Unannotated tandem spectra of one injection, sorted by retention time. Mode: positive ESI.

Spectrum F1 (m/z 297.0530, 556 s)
* [281.131, 0.144]
* [280.147, 0.114]
* [280.133, 0.200]
* [280.124, 0.464]
* [266.109, 0.101]
* [265.104, 1.000]
* [255.214, 0.077]
* [251.092, 0.112]
* [223.131, 0.049]
* [125.099, 0.065]
* [109.076, 0.058]
* [99.052, 0.066]
* [95.087, 0.095]
* [81.072, 0.104]

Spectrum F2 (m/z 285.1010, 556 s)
* [270.135, 0.047]
* [269.142, 0.085]
* [268.136, 0.470]
* [268.123, 0.311]
* [253.109, 0.099]
* [240.095, 0.095]
* [239.104, 0.103]
* [239.090, 0.588]
* [226.087, 0.120]
* [226.078, 0.145]
* [225.075, 1.000]
* [224.065, 0.045]
* [214.162, 0.043]
* [211.057, 0.086]

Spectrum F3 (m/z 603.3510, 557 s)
* [557.170, 0.542]
* [541.064, 0.459]
* [481.010, 0.562]
* [477.085, 0.521]
* [437.966, 0.438]
* [399.149, 0.521]
* [357.135, 1.000]
* [319.229, 0.521]
* [239.086, 0.438]
* [234.157, 0.604]
* [233.121, 0.521]
* [190.090, 0.438]
* [185.088, 0.500]
* [179.037, 0.479]

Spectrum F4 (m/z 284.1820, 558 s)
* [268.138, 0.535]
* [268.125, 0.466]
* [266.196, 0.231]
* [249.174, 0.150]
* [239.096, 1.000]
* [239.083, 0.616]
* [225.085, 0.138]
* [225.074, 0.306]
* [211.058, 0.365]
* [198.139, 0.206]
* [197.038, 0.163]
* [187.114, 0.147]
* [130.162, 0.186]
* [112.043, 0.283]

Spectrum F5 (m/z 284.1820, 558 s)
* [268.141, 0.192]
* [268.127, 0.517]
* [267.168, 0.126]
* [266.188, 0.190]
* [239.090, 1.000]
* [228.136, 0.165]
* [226.082, 0.163]
* [225.080, 0.138]
* [225.069, 0.137]
* [211.057, 0.374]
* [198.052, 0.156]
* [168.111, 0.115]
* [113.026, 0.297]
* [112.042, 0.226]

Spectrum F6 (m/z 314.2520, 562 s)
* [299.184, 0.309]
* [297.255, 0.309]
* [282.230, 0.317]
* [279.226, 0.244]
* [273.151, 0.220]
* [272.085, 0.277]
* [229.140, 0.301]
* [200.070, 1.000]
* [174.124, 0.203]
* [171.070, 0.220]
* [154.029, 0.220]
* [151.144, 0.277]
* [134.102, 0.334]
* [129.077, 0.481]

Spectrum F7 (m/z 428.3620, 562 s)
* [411.396, 0.510]
* [387.163, 0.961]
* [373.738, 0.549]
* [365.232, 0.530]
* [307.015, 1.000]
* [293.082, 0.647]
* [267.058, 0.510]
* [199.147, 0.569]
* [177.072, 0.588]
* [174.129, 0.745]
* [150.028, 0.530]
* [147.115, 0.863]
* [119.085, 0.608]
* [117.066, 0.549]

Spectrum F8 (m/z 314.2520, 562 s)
* [314.256, 0.557]
* [298.055, 0.648]
* [296.237, 0.778]
* [296.158, 0.518]
* [244.173, 0.648]
* [240.068, 0.648]
* [237.125, 0.629]
* [216.178, 0.537]
* [202.171, 0.611]
* [201.099, 1.000]
* [199.114, 0.648]
* [147.047, 0.518]
* [109.095, 0.500]
* [57.074, 0.555]

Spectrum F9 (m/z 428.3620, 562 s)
* [428.360, 0.448]
* [410.372, 0.620]
* [388.214, 0.948]
* [387.113, 0.414]
* [368.147, 0.448]
* [330.317, 0.448]
* [323.176, 1.000]
* [302.197, 0.759]
* [253.178, 0.759]
* [239.175, 0.431]
* [227.175, 0.414]
* [191.112, 0.776]
* [156.139, 0.620]
* [123.047, 0.465]

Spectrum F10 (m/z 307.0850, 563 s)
* [291.134, 0.058]
* [291.117, 0.164]
* [291.101, 0.063]
* [290.114, 1.000]
* [276.093, 0.060]
* [275.093, 0.248]
* [261.079, 0.141]
* [260.074, 0.049]
* [260.062, 0.031]
* [250.077, 0.043]

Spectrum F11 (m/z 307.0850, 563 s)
* [291.125, 0.117]
* [291.112, 0.103]
* [290.186, 0.038]
* [290.116, 1.000]
* [279.174, 0.045]
* [275.099, 0.082]
* [275.084, 0.073]
* [261.080, 0.031]
* [261.068, 0.073]

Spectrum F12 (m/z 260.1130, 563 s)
* [256.209, 0.102]
* [246.112, 0.067]
* [246.083, 0.179]
* [245.121, 1.000]
* [244.118, 0.137]
* [243.118, 0.075]
* [232.129, 0.055]
* [228.100, 0.062]
* [216.140, 0.067]
* [200.153, 0.070]
* [169.074, 0.060]
* [142.077, 0.057]
* [118.933, 0.055]
* [115.958, 0.055]

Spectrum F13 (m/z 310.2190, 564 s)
* [310.219, 1.000]
* [294.137, 0.414]
* [292.217, 0.669]
* [278.109, 0.382]
* [270.244, 0.878]
* [254.182, 0.404]
* [251.148, 0.671]
* [251.137, 0.637]
* [237.137, 0.499]
* [236.133, 0.733]
* [195.117, 0.404]
* [181.103, 0.658]
* [164.075, 0.308]
* [98.988, 0.308]

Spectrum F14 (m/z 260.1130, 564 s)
* [255.215, 0.160]
* [246.141, 0.131]
* [245.120, 1.000]
* [244.111, 0.117]
* [243.095, 0.333]
* [230.111, 0.131]
* [228.098, 0.131]
* [218.111, 0.131]
* [205.120, 0.131]
* [145.107, 0.207]
* [139.074, 0.122]
* [131.052, 0.192]
* [77.007, 0.249]
* [68.056, 0.117]

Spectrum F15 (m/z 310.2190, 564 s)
* [310.221, 0.427]
* [293.126, 0.483]
* [275.266, 0.652]
* [270.186, 0.337]
* [268.134, 0.561]
* [265.197, 0.382]
* [265.116, 0.382]
* [250.077, 0.438]
* [239.104, 0.438]
* [109.106, 0.348]
* [105.076, 1.000]
* [91.059, 0.382]
* [86.110, 0.674]
* [71.053, 0.404]

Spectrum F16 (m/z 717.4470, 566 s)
* [717.448, 1.000]
* [712.680, 0.063]
* [699.340, 0.084]
* [679.277, 0.087]
* [677.032, 0.075]
* [636.922, 0.066]
* [635.307, 0.063]
* [593.960, 0.072]
* [586.541, 0.096]
* [576.319, 0.078]
* [558.149, 0.063]
* [555.303, 0.072]
* [420.175, 0.060]
* [133.062, 0.072]

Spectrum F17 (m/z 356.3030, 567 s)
* [338.355, 1.000]
* [338.337, 0.738]
* [320.223, 0.203]
* [315.174, 0.310]
* [256.130, 0.320]
* [255.877, 0.248]
* [253.091, 0.235]
* [251.137, 0.163]
* [241.173, 0.176]
* [213.097, 0.183]
* [181.079, 0.203]
* [177.137, 0.163]
* [105.034, 0.170]
* [104.078, 0.209]

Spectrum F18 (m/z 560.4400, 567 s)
* [501.188, 0.451]
* [479.231, 0.490]
* [478.292, 0.471]
* [447.192, 0.530]
* [445.311, 0.451]
* [429.086, 0.471]
* [356.294, 0.412]
* [337.192, 0.412]
* [336.866, 0.647]
* [298.827, 0.412]
* [293.056, 0.451]
* [242.825, 0.412]
* [234.045, 0.530]
* [223.231, 1.000]

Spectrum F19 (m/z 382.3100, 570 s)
* [346.207, 0.245]
* [343.241, 0.309]
* [342.105, 0.330]
* [341.203, 1.000]
* [297.132, 0.266]
* [264.128, 0.266]
* [215.171, 0.234]
* [211.154, 0.255]
* [196.116, 0.287]
* [170.002, 0.245]
* [141.960, 0.362]
* [139.108, 0.309]
* [125.032, 0.362]
* [103.058, 0.245]

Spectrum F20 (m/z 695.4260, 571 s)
* [695.430, 1.000]
* [650.411, 0.083]
* [649.383, 0.172]
* [609.825, 0.161]
* [572.262, 0.057]
* [537.190, 0.060]
* [526.921, 0.072]
* [415.159, 0.055]
* [341.836, 0.069]
* [302.180, 0.135]
* [293.202, 0.066]
* [254.054, 0.057]
* [210.097, 0.072]
* [194.196, 0.055]

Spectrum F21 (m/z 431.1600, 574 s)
* [391.221, 0.133]
* [390.993, 0.055]
* [390.200, 0.072]
* [372.335, 0.059]
* [357.179, 0.050]
* [329.228, 0.092]
* [312.302, 1.000]
* [311.299, 0.424]
* [311.287, 0.141]
* [279.202, 0.063]
* [255.082, 0.063]
* [223.122, 0.055]
* [223.090, 0.066]
* [98.986, 0.090]

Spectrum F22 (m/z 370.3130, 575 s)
* [370.313, 0.529]
* [352.397, 0.591]
* [329.178, 0.394]
* [321.234, 0.619]
* [313.200, 0.465]
* [312.260, 0.507]
* [256.148, 1.000]
* [254.194, 0.380]
* [252.096, 0.422]
* [230.164, 0.408]
* [213.065, 0.394]
* [200.152, 0.352]
* [134.104, 0.437]
* [100.861, 0.422]

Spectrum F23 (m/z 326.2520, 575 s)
* [326.250, 0.724]
* [309.263, 0.521]
* [286.232, 0.458]
* [286.215, 0.447]
* [285.131, 0.426]
* [285.102, 1.000]
* [284.173, 0.564]
* [281.185, 0.724]
* [266.199, 0.660]
* [258.192, 0.840]
* [239.127, 0.436]
* [209.055, 0.511]
* [161.042, 0.404]
* [95.083, 0.458]

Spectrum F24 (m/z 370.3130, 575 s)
* [352.313, 0.229]
* [330.273, 0.330]
* [329.162, 1.000]
* [324.153, 0.275]
* [310.221, 0.229]
* [295.172, 0.504]
* [293.211, 0.238]
* [274.137, 0.477]
* [271.229, 0.247]
* [251.129, 0.284]
* [209.125, 0.412]
* [189.098, 0.477]
* [138.036, 0.706]
* [119.086, 0.376]

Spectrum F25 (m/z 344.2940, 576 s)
* [328.310, 0.254]
* [303.256, 1.000]
* [303.230, 0.269]
* [303.175, 0.323]
* [279.226, 0.592]
* [278.088, 0.223]
* [274.171, 0.292]
* [233.125, 0.208]
* [218.190, 0.443]
* [217.181, 0.216]
* [202.161, 0.192]
* [193.077, 0.231]
* [191.162, 0.192]
* [134.102, 0.309]

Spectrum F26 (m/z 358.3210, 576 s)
* [340.306, 0.229]
* [319.209, 0.222]
* [318.203, 0.198]
* [317.195, 1.000]
* [298.250, 0.191]
* [294.108, 0.191]
* [285.171, 0.221]
* [277.230, 0.313]
* [260.989, 0.321]
* [235.155, 0.237]
* [231.104, 0.282]
* [216.125, 0.290]
* [197.100, 0.237]
* [188.149, 0.191]

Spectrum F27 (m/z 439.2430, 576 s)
* [421.340, 0.905]
* [399.181, 0.572]
* [398.198, 0.572]
* [396.122, 0.667]
* [381.157, 0.572]
* [357.157, 1.000]
* [347.176, 0.500]
* [335.186, 0.714]
* [309.253, 0.738]
* [296.150, 0.548]
* [266.839, 0.619]
* [263.907, 0.500]
* [246.196, 0.905]
* [156.053, 0.976]

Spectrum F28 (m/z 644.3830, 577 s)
* [644.392, 1.000]
* [568.100, 0.139]
* [504.314, 0.252]
* [484.993, 0.195]
* [349.234, 0.151]
* [335.223, 0.139]
* [324.163, 0.202]
* [319.237, 0.239]
* [294.171, 0.151]
* [291.245, 0.340]
* [278.184, 0.126]
* [243.189, 0.126]
* [235.204, 0.139]
* [227.204, 0.126]

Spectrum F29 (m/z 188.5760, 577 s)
* [160.109, 0.355]
* [158.096, 0.355]
* [145.089, 0.774]
* [144.078, 0.468]
* [133.112, 1.000]
* [133.100, 0.645]
* [131.056, 0.435]
* [130.072, 0.435]
* [128.063, 0.516]
* [117.075, 0.532]
* [101.959, 0.435]
* [93.068, 0.339]
* [77.040, 0.387]
* [64.949, 0.387]

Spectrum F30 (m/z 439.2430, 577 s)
* [421.294, 0.293]
* [399.207, 0.347]
* [399.190, 0.507]
* [357.150, 1.000]
* [353.216, 0.387]
* [352.202, 0.693]
* [328.172, 0.333]
* [319.252, 0.320]
* [286.164, 0.267]
* [214.002, 0.293]
* [209.104, 0.893]
* [203.078, 0.320]
* [175.157, 0.453]
* [93.077, 0.253]

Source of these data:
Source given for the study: cover crops
Preparation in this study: Root exudates analyzed by UPLC coupled to Xevo G2-XS Q-TOF mass spectrometer in fast DDA mode.
Material: root exudate
Data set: CoverCrop RootExudates LCMS/MS DDA
Repository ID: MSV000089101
